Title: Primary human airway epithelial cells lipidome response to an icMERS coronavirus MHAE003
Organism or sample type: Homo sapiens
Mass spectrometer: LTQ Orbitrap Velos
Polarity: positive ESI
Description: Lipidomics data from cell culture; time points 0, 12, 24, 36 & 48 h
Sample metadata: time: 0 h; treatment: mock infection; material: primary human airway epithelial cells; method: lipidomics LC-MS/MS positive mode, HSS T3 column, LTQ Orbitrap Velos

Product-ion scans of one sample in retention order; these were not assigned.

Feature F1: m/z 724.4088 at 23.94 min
mz <- c(471.1595, 537.4722, 554.9637, 583.5129, 611.6842, 615.5393, 625.6501, 626.6588, 637.5098, 638.4894, 639.5068, 643.8451, 650.6245, 661.5760, 662.6519, 663.6660, 665.5927, 666.5111, 668.5403, 679.6769, 688.7469, 689.6797, 690.6581, 692.3549, 700.9965, 705.6290, 706.6576, 707.7263)
intensity <- c(16, 12, 11, 13, 18, 13, 40, 16, 70, 16, 30, 21, 14, 13, 21, 26, 38, 38, 27, 17, 31, 30, 15, 15, 19, 48, 100, 69)

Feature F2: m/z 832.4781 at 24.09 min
mz <- c(196.2333, 253.2563, 280.9776, 355.0760, 459.4965, 569.5497, 586.4763, 593.2806, 629.6282, 635.6251, 647.6407, 659.2845, 686.6521, 691.7296, 716.5507, 719.8748, 720.7135, 755.3737, 772.6626, 774.6649, 786.5947, 788.6643, 791.6400, 796.4352, 800.5590, 801.7048, 814.7015, 815.6802)
intensity <- c(67, 12, 12, 39, 11, 12, 8, 10, 10, 8, 17, 16, 13, 13, 8, 37, 61, 10, 10, 15, 8, 12, 33, 23, 14, 10, 100, 13)

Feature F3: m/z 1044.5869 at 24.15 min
mz <- c(227.2659, 285.2593, 309.2530, 310.1895, 406.8818, 475.3345, 593.4292, 699.5099, 741.3533, 843.8313, 877.6289, 886.6537, 891.5646, 896.2552, 909.4883, 926.8080, 928.8311, 932.6619, 948.9099, 951.0056, 953.7953, 981.7618, 984.0220, 1003.6003, 1009.7448, 1012.2479, 1027.1525, 1027.8114)
intensity <- c(9, 3, 15, 3, 3, 4, 4, 3, 3, 3, 12, 3, 3, 4, 3, 3, 4, 3, 5, 3, 4, 5, 3, 4, 12, 4, 27, 100)

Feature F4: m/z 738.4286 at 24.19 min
mz <- c(283.2473, 284.1931, 505.5684, 543.5407, 590.8277, 593.5846, 605.6947, 606.5507, 625.7307, 626.6979, 637.3066, 638.3502, 639.5028, 644.5768, 660.7107, 663.7756, 675.7808, 677.4020, 678.4207, 679.3889, 680.5820, 682.4521, 693.5166, 694.5596, 706.6260, 719.6841, 720.6548, 721.6128)
intensity <- c(75, 4, 4, 4, 4, 3, 4, 4, 6, 7, 11, 8, 18, 4, 4, 4, 5, 4, 10, 9, 9, 3, 100, 3, 4, 4, 28, 12)

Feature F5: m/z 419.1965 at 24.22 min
mz <- c(293.3189, 307.1433, 345.1768, 361.3435, 363.1550, 363.7570, 383.4621, 401.2761, 402.0311)
intensity <- c(2, 3, 22, 4, 100, 6, 2, 95, 4)

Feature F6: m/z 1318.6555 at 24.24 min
mz <- c(391.0213, 394.9150, 598.8973, 661.7601, 682.3408, 706.5497, 750.6616, 837.7080, 862.9427, 941.6630, 945.0656, 951.7523, 990.7223, 1010.7579, 1017.4940, 1018.1136, 1057.8657, 1092.5552, 1173.7013, 1175.3870, 1182.6699, 1190.8954, 1206.2112, 1231.9792, 1275.0555, 1300.0645, 1300.9749, 1318.6404)
intensity <- c(4, 4, 13, 14, 9, 7, 6, 12, 8, 11, 36, 13, 10, 5, 22, 7, 22, 6, 8, 11, 10, 15, 17, 22, 8, 18, 38, 100)

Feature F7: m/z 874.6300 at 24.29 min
mz <- c(90.0631, 133.0859, 134.0893, 177.1121, 309.2789, 310.2821, 311.2851, 354.3085)
intensity <- c(3, 23, 5, 5, 100, 96, 43, 2)

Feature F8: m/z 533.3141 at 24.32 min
mz <- c(95.8625, 96.1155, 126.1283, 137.1112, 141.9808, 147.8236, 166.1556, 182.1901, 265.1792, 280.7671, 322.3396, 349.4232, 351.3221, 369.1259, 377.3012, 378.3041, 382.2528, 392.3247, 395.2722, 405.6631, 419.2982, 420.3044, 420.3795, 421.3086, 422.8899, 442.0943, 525.1639)
intensity <- c(7, 8, 13, 7, 7, 7, 8, 29, 10, 7, 8, 8, 14, 7, 28, 31, 9, 21, 7, 8, 27, 100, 41, 28, 7, 7, 13)

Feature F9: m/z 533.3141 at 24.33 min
mz <- c(265.2997, 308.3790, 351.3230, 377.4307, 391.3501, 392.4055, 419.3674, 420.3799, 421.4308, 473.2207, 476.4276, 477.1380, 487.4893, 488.5932, 497.4221, 514.6765, 515.4368, 516.4001, 517.5203)
intensity <- c(4, 3, 7, 10, 2, 20, 22, 100, 27, 3, 2, 3, 2, 2, 4, 3, 22, 5, 2)

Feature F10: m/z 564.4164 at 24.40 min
mz <- c(424.3630, 480.4045, 481.2066, 508.4241, 546.5068)
intensity <- c(2, 100, 7, 45, 5)

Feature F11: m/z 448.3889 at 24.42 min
mz <- c(294.3201, 336.3199, 336.9669, 392.2655, 430.4727, 431.4239, 433.4994)
intensity <- c(11, 100, 7, 2, 7, 3, 4)

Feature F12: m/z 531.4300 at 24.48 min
mz <- c(265.1740, 377.3331, 419.3201, 420.0230, 459.4444, 513.4728, 516.4382)
intensity <- c(3, 13, 100, 6, 3, 5, 5)

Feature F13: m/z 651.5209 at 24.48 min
mz <- c(184.0733, 185.0769, 480.3574, 508.3521, 564.4159)
intensity <- c(79, 13, 13, 4, 100)

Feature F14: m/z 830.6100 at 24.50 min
mz <- c(90.0631, 133.0859, 134.0892, 177.1120, 283.2634, 309.2789, 310.2821, 311.2852)
intensity <- c(3, 22, 5, 4, 2, 97, 100, 48)

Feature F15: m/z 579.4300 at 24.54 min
mz <- c(97.1012, 102.0674, 111.1164, 117.0910, 124.0806, 131.0700, 133.0857, 146.0934, 155.0990, 175.0966, 177.1119, 199.1252, 221.1374, 265.1642)
intensity <- c(5, 11, 2, 11, 7, 6, 100, 4, 4, 5, 47, 4, 8, 3)

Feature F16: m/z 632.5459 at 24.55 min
mz <- c(254.1724, 366.2973, 408.2953, 478.4230, 520.4205, 632.5465)
intensity <- c(10, 2, 100, 4, 57, 61)

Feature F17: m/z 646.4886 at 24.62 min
mz <- c(422.3298, 475.4569, 492.4529, 533.7711, 534.4393, 535.1866, 541.5019, 574.4888, 599.5534, 631.5239)
intensity <- c(18, 7, 5, 5, 100, 5, 8, 3, 14, 17)

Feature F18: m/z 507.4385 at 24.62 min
mz <- c(283.1875, 395.3125, 447.2864, 448.2901, 507.4381)
intensity <- c(24, 50, 2, 1, 100)

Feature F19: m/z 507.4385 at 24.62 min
mz <- c(283.1871, 395.3141, 396.1193, 447.4223, 489.3828)
intensity <- c(31, 100, 6, 3, 5)

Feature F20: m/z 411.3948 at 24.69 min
mz <- c(140.0979, 148.9987, 155.1772, 163.1868, 217.0665, 221.1040, 267.2553, 289.2871, 293.2511, 298.2251, 299.3530, 309.3177, 323.3038, 327.3276, 337.2964, 351.3502, 353.4132, 355.2553, 364.4050, 365.3464, 366.3216, 367.3934, 369.2828, 379.3797, 383.1607, 392.4587, 393.3492, 394.3208)
intensity <- c(5, 3, 14, 3, 4, 5, 3, 3, 4, 3, 2, 4, 3, 4, 8, 6, 3, 32, 3, 6, 6, 3, 4, 6, 4, 8, 100, 11)

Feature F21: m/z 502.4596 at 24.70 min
mz <- c(140.1510, 251.2390, 349.3194, 363.3371, 389.3813, 390.3849, 391.3583, 431.3312, 446.3742, 457.4516, 484.4633, 485.3851, 488.4621)
intensity <- c(7, 3, 5, 43, 9, 100, 22, 2, 2, 4, 7, 8, 3)

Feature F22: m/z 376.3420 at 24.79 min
mz <- c(83.1197, 85.1125, 97.1282, 109.1395, 111.0309, 113.0462, 123.1312, 127.1187, 131.0244, 137.1618, 139.1664, 149.1457, 155.1589, 163.1034, 167.1190, 177.0506, 191.2091, 236.2931, 254.2726, 275.2631, 293.2641, 302.2815, 319.1820, 320.2536, 331.2621, 341.2714, 358.3395, 359.2916)
intensity <- c(17, 10, 6, 5, 4, 33, 3, 2, 100, 2, 3, 3, 2, 3, 2, 2, 6, 3, 2, 4, 3, 2, 2, 10, 26, 2, 23, 3)

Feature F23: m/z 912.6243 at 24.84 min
mz <- c(227.2077, 303.1828, 309.3288, 310.3619, 359.3352, 431.3022, 441.4407, 475.3945, 487.4282, 531.4587, 538.1212, 800.7981, 894.9403, 895.6991)
intensity <- c(100, 2, 19, 4, 4, 3, 2, 3, 5, 3, 4, 3, 11, 67)

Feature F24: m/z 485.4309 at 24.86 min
mz <- c(169.1657, 297.1182, 309.2172, 341.3004, 359.2087, 363.3720, 383.3371, 384.3225, 387.4140, 404.4987, 411.2922, 422.4671, 425.4064, 426.2643, 427.4299, 429.0577, 439.4132, 440.4068, 441.3998, 443.3052, 449.4716, 450.4861, 453.4706, 466.5713, 467.4454, 468.4068, 469.2497, 485.4311)
intensity <- c(5, 4, 6, 8, 7, 26, 12, 4, 4, 4, 7, 19, 15, 5, 21, 43, 21, 16, 6, 11, 9, 6, 4, 23, 100, 18, 4, 34)

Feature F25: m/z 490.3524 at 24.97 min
mz <- c(347.1915, 378.3696, 416.3117, 417.3706, 433.3749, 434.3150, 445.4255, 471.5388, 472.4315, 473.3889)
intensity <- c(21, 6, 3, 3, 3, 14, 6, 4, 24, 100)

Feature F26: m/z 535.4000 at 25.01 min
mz <- c(97.1010, 102.0675, 111.1167, 117.0907, 123.1165, 124.0803, 131.0702, 133.0857, 146.0933, 155.0984, 175.0956, 177.1118, 199.1251, 221.1383, 309.1895)
intensity <- c(5, 10, 3, 8, 2, 7, 7, 100, 3, 7, 3, 38, 4, 7, 3)

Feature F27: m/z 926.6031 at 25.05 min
mz <- c(309.3076, 335.4018, 353.3682, 569.4565, 613.6421, 813.8115, 814.7635, 909.5375)
intensity <- c(100, 3, 3, 5, 4, 11, 19, 20)

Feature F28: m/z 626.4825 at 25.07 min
mz <- c(283.2856, 514.4532, 609.4932, 610.2084)
intensity <- c(33, 10, 100, 3)

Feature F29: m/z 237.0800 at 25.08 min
mz <- c(140.1133, 154.1340, 177.0078, 179.1569, 195.0146, 219.2361)
intensity <- c(4, 4, 3, 5, 100, 13)

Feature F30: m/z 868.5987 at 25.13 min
mz <- c(199.1085, 227.1970, 309.2939, 431.4031, 487.3748, 531.4172, 644.5875, 755.7324, 756.7864, 851.5873)
intensity <- c(2, 100, 9, 3, 4, 2, 5, 3, 13, 49)

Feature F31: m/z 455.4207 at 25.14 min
mz <- c(140.1596, 213.1757, 364.4038, 395.4345, 399.2807, 409.4636, 410.4145, 421.5050, 422.5005, 436.4488, 437.4148, 438.4727, 439.1310)
intensity <- c(55, 35, 5, 3, 4, 4, 2, 27, 19, 2, 13, 100, 5)

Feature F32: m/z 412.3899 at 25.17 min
mz <- c(109.0514, 217.2088, 231.2387, 245.2512, 259.2999, 269.2820, 273.2067, 285.3246, 287.2008, 291.2856, 301.2747, 309.2794, 311.3222, 313.3605, 325.2986, 329.3081, 353.2695, 355.3973, 357.2567, 367.2161, 368.3769, 369.3409, 371.3425, 377.3390, 381.4430, 394.4286, 395.3776, 396.3722)
intensity <- c(4, 6, 12, 4, 4, 8, 6, 5, 9, 10, 7, 4, 6, 4, 5, 5, 7, 8, 75, 43, 10, 5, 5, 9, 6, 23, 100, 21)

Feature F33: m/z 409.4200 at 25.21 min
mz <- c(109.0553, 123.0776, 140.0852, 149.1169, 151.1414, 163.0562, 165.1048, 201.1206, 219.1098, 231.1243, 287.1801, 291.3056, 307.2388, 309.3431, 335.3399, 336.3829, 349.2679, 351.3947, 353.2847, 363.3383, 367.3732, 373.3050, 377.3886, 381.3212, 390.4179, 391.3574, 392.3359, 409.4160)
intensity <- c(3, 3, 79, 6, 4, 3, 2, 3, 2, 2, 12, 2, 3, 3, 9, 3, 5, 7, 12, 4, 2, 13, 5, 3, 13, 100, 18, 29)

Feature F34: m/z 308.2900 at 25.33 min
mz <- c(80.9935, 97.0914, 111.0888, 119.0299, 123.1365, 124.1403, 125.1125, 138.1088, 150.0473, 152.1425, 166.1736, 182.1495, 191.1138, 192.2042, 193.0915, 194.1918, 206.2526, 207.1190, 208.1984, 210.2688, 220.2090, 223.1998, 235.2333, 248.1629, 251.1811, 252.2684, 290.3500, 291.3616)
intensity <- c(5, 26, 17, 5, 8, 5, 7, 7, 7, 9, 6, 10, 6, 20, 5, 26, 19, 5, 11, 8, 16, 5, 7, 5, 20, 8, 100, 15)

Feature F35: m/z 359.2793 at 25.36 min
mz <- c(135.1206, 137.1125, 149.1685, 151.1592, 158.1517, 159.1968, 163.2066, 177.1551, 205.2199, 215.2172, 217.2500, 219.2419, 233.2363, 246.2219, 247.2222, 249.2678, 257.3253, 261.2770, 275.2533, 299.3048, 301.3038, 303.2539, 313.3448, 314.3444, 323.3302, 331.3612, 341.3485, 342.3668)
intensity <- c(15, 8, 8, 6, 21, 11, 8, 10, 15, 6, 9, 7, 19, 16, 13, 6, 8, 7, 16, 10, 12, 30, 9, 6, 10, 7, 100, 15)

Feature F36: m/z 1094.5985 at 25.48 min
mz <- c(341.2923, 493.3269, 569.4572, 609.3804, 625.4148, 777.4670, 778.2937, 869.4739, 908.1334, 909.6235, 982.0870, 1076.2617, 1077.9155)
intensity <- c(10, 41, 3, 2, 36, 100, 3, 2, 2, 54, 2, 2, 3)

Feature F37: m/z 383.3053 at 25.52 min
mz <- c(135.0640, 138.0989, 155.0353, 185.1141, 197.1559, 225.1377, 239.2150, 243.1206, 257.0945, 261.1893, 267.1969, 270.9819, 281.2240, 284.3419, 295.3144, 299.3468, 309.1987, 313.2749, 323.3376, 327.2141, 327.8358, 336.3554, 337.2761, 341.2326, 347.3627, 364.4145, 365.3133, 366.4203)
intensity <- c(3, 11, 7, 9, 3, 3, 4, 2, 9, 13, 4, 4, 3, 4, 2, 4, 14, 3, 18, 100, 4, 4, 2, 7, 3, 10, 49, 9)

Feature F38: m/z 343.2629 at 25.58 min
mz <- c(149.1100, 189.0777, 217.1308, 231.2188, 259.1744, 285.3065, 287.2020, 312.3179, 313.3808, 325.3405, 326.3061)
intensity <- c(2, 11, 100, 2, 2, 2, 31, 3, 3, 22, 4)

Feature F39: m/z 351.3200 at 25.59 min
mz <- c(109.1294, 111.1092, 123.1435, 137.0606, 149.1485, 151.1254, 165.1577, 177.1886, 191.2417, 193.0952, 197.1240, 205.1531, 207.1905, 211.2584, 225.2787, 229.1852, 239.2072, 267.2987, 277.3193, 281.3099, 291.3489, 293.3145, 295.2142, 305.3257, 309.3330, 315.3475, 333.3337, 334.3116)
intensity <- c(13, 3, 11, 4, 4, 10, 6, 3, 6, 3, 4, 4, 6, 3, 3, 3, 43, 3, 3, 3, 3, 73, 6, 6, 10, 14, 100, 4)

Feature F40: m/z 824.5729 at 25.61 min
mz <- c(171.0723, 199.0791, 227.1492, 227.8430, 309.3381, 431.3041, 487.3427, 806.8987, 807.6296)
intensity <- c(22, 5, 100, 7, 5, 5, 4, 7, 40)

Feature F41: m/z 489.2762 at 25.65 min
mz <- c(359.1677, 415.2324, 433.2516, 433.9831, 471.3600)
intensity <- c(7, 12, 100, 4, 22)

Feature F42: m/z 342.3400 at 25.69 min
mz <- c(269.2742, 282.3158, 312.3259, 324.3257, 342.3362)
intensity <- c(3, 7, 18, 100, 60)

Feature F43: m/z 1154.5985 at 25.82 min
mz <- c(287.0875, 309.2564, 546.3956, 682.4687, 691.5865, 704.7223, 741.5060, 819.8828, 822.6266, 838.7135, 842.9546, 864.6293, 898.0339, 928.9685, 940.7604, 957.9791, 978.6084, 985.9878, 989.0518, 1023.1965, 1041.9429, 1043.0775, 1045.6876, 1069.9032, 1072.2363, 1096.5811, 1136.9159, 1137.8074)
intensity <- c(14, 19, 14, 24, 23, 14, 16, 14, 18, 18, 42, 14, 24, 14, 14, 18, 15, 18, 17, 50, 17, 61, 21, 18, 35, 16, 18, 100)

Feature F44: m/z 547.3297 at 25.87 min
mz <- c(216.9978, 353.2423, 391.4187, 407.5028, 417.3848, 421.4026, 434.5219, 435.4227, 445.3798, 459.4985, 473.3876, 483.5081, 484.3086, 485.4644, 487.3929, 488.5204, 489.4743, 491.5164, 501.5149, 502.4518, 503.5248, 505.4682, 511.5605, 514.8987, 515.5652, 528.5184, 529.4556, 530.3958)
intensity <- c(8, 4, 5, 4, 5, 5, 10, 14, 7, 6, 7, 7, 4, 4, 25, 10, 26, 16, 10, 10, 10, 5, 12, 4, 5, 26, 100, 26)

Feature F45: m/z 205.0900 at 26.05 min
mz <- c(111.1292, 119.1320, 121.1478, 123.1652, 135.0538, 147.1042, 148.1633, 149.1147, 149.9021, 163.0860, 177.1250, 187.1306, 188.1561)
intensity <- c(3, 2, 16, 3, 100, 4, 2, 50, 2, 49, 8, 16, 9)

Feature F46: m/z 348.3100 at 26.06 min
mz <- c(95.0857, 109.1014, 124.1204, 133.0857, 151.0957, 151.8945, 154.1195, 165.0905, 320.2938, 330.2791)
intensity <- c(72, 74, 33, 42, 38, 36, 49, 54, 44, 100)

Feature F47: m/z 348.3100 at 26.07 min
mz <- c(89.1028, 107.0657, 123.1212, 133.0331, 134.1480, 151.0451, 152.1404, 165.0665, 166.1584, 176.1197, 179.1404, 191.1201, 205.1349, 222.2000, 233.2924, 249.1773, 250.0541, 285.3235, 286.2270, 290.1843, 292.2573, 303.2420, 304.2843, 312.3506, 320.3149, 330.2707, 331.2789, 339.3204)
intensity <- c(17, 10, 9, 24, 6, 62, 40, 12, 8, 9, 6, 5, 6, 17, 18, 10, 6, 6, 21, 8, 9, 11, 6, 10, 8, 100, 57, 8)

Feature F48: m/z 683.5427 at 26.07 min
mz <- c(140.1427, 175.0148, 181.0259, 227.0476, 231.0783, 259.1088, 283.1094, 313.1200, 339.1727, 353.1517, 369.1820, 427.0105, 427.1875, 516.4021, 543.1904, 569.4750, 571.2213, 573.4183, 599.2539, 627.2835, 655.3148)
intensity <- c(2, 2, 16, 2, 4, 9, 10, 22, 3, 8, 100, 3, 5, 3, 27, 2, 34, 3, 29, 74, 10)

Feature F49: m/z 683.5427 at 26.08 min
mz <- c(355.0804, 369.2121, 427.1147, 429.1273, 516.4440, 571.4533, 597.6506, 599.4572, 607.5419, 623.6249, 625.5480, 627.3575, 628.3803, 647.5283, 653.6037, 655.3484, 665.5740, 666.4682)
intensity <- c(3, 8, 7, 15, 3, 8, 2, 3, 6, 2, 3, 100, 21, 13, 5, 3, 10, 4)

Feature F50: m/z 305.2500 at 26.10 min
mz <- c(83.1156, 109.0828, 123.1384, 125.1016, 135.0254, 137.0896, 149.0610, 150.9879, 161.1456, 163.1227, 165.0697, 165.8138, 175.1223, 177.0674, 179.0610, 189.1441, 191.1926, 193.1776, 203.0940, 205.2131, 207.2480, 217.1496, 221.2063, 231.1272, 235.2365, 245.2569, 247.2657, 287.2458)
intensity <- c(12, 10, 5, 4, 43, 3, 21, 27, 3, 14, 27, 3, 55, 8, 14, 6, 7, 8, 39, 4, 4, 28, 7, 22, 9, 4, 5, 100)

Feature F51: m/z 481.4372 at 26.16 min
mz <- c(123.0841, 295.1727, 335.3096, 351.3000, 359.3375, 363.4388, 365.2962, 377.4320, 381.3789, 393.3471, 407.4099, 408.4724, 420.4773, 421.4348, 422.4263, 423.4395, 424.3880, 425.3181, 435.3695, 436.3438, 437.4560, 445.3748, 448.4604, 449.4613, 453.4597, 462.4818, 463.4333, 464.3866)
intensity <- c(3, 5, 4, 4, 5, 4, 4, 4, 3, 6, 6, 4, 4, 11, 3, 12, 4, 25, 8, 4, 5, 19, 3, 6, 4, 22, 100, 12)
